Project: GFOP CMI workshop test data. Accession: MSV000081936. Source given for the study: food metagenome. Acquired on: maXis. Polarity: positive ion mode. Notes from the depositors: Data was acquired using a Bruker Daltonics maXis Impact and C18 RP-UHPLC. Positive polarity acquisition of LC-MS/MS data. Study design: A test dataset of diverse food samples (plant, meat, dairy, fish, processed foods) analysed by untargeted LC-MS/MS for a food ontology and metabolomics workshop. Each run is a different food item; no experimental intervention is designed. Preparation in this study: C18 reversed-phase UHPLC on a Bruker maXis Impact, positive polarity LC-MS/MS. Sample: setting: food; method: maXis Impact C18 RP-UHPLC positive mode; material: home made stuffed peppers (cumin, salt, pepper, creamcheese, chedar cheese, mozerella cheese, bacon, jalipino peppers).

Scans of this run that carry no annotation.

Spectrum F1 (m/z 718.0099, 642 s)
strong, >33%: 306.2760	141.1614	575.4965	599.4944	313.2698	505.2914	679.4482
medium, 8-33%: 621.4771	279.1999	133.0844	177.1112	576.5005	331.2029	622.4750	417.2375	447.2495	250.1843	663.4348

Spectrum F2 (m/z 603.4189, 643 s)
strong, >33%: 603.4200	600.3952
medium, 8-33%: 600.0615	600.7321	601.0682
weak, <8%: 601.5148	133.0828	601.3956	177.1094	141.1608	175.1314	89.0608	117.0876	191.1271	329.2022	131.0712

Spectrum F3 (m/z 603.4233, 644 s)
strong, >33%: 603.4218
medium, 8-33%: 600.4001	600.0643	600.7325
weak, <8%: 601.0698	601.5280	601.3994	133.0835	141.1629	331.2098	177.1094	563.3741	89.0559	600.0026	117.0914	191.1249	600.3044	600.6698

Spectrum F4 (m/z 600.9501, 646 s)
strong, >33%: 117.0950	141.1626	563.3741	331.2064	133.0863	85.1019	235.1811	175.1337	365.1069	191.1258	199.2074

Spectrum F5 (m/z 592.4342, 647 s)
strong, >33%: 590.3986	590.0654	590.7329
medium, 8-33%: 589.3975	133.0873	141.1626	117.0908
weak, <8%: 235.1770	387.2253	445.2763	589.7188	85.1011	469.3482	329.1933	249.1759	233.1735	365.1023	388.2398

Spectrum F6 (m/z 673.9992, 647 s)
strong, >33%: 141.1634	250.1851	133.0865	89.0620	85.1030	359.2065	365.1381	337.1036	317.1971	417.2498	117.0919	615.0831	614.7396	505.3399	279.7058
medium, 8-33%: 361.2200	177.1092	199.2067

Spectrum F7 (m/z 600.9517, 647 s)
strong, >33%: 141.1649	235.1819	177.1162	85.1025	387.2364	445.2829	89.0605	133.0867
medium, 8-33%: 199.2068	205.1476	117.0930	175.1329	365.1040

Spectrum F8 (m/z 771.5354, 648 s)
strong, >33%: 771.5359
weak, <8%: 627.5378	316.2245	141.1657	272.1994	117.0918	628.5390	250.1859	133.0862	769.6360	341.3095	228.1736	433.2365	491.2840	599.5035	317.1956	177.1118	85.1021

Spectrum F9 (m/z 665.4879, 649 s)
strong, >33%: 663.7803	663.4469
medium, 8-33%: 133.0876	141.1667
weak, <8%: 417.2464	117.0930	177.1126	475.2916	662.4465	85.1017	279.2090	373.2213	228.1740	359.2052	317.1962	331.2127	87.0470	199.2039

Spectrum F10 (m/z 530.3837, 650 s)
strong, >33%: 530.3823	365.1086

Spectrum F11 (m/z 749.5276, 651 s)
strong, >33%: 749.5267
weak, <8%: 141.1648	294.2137	317.1973	447.2588	177.1141	294.7155	85.1034	117.0918	323.2342	133.0859	692.8027	272.2000	505.3006	747.5018	313.2793	228.1693	737.5027

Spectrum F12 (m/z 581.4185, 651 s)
strong, >33%: 581.4180
weak, <8%: 579.3528	141.1670	133.0890	85.1037	117.0925	417.2338	199.2092	505.3346	296.2949	563.3809	459.3106
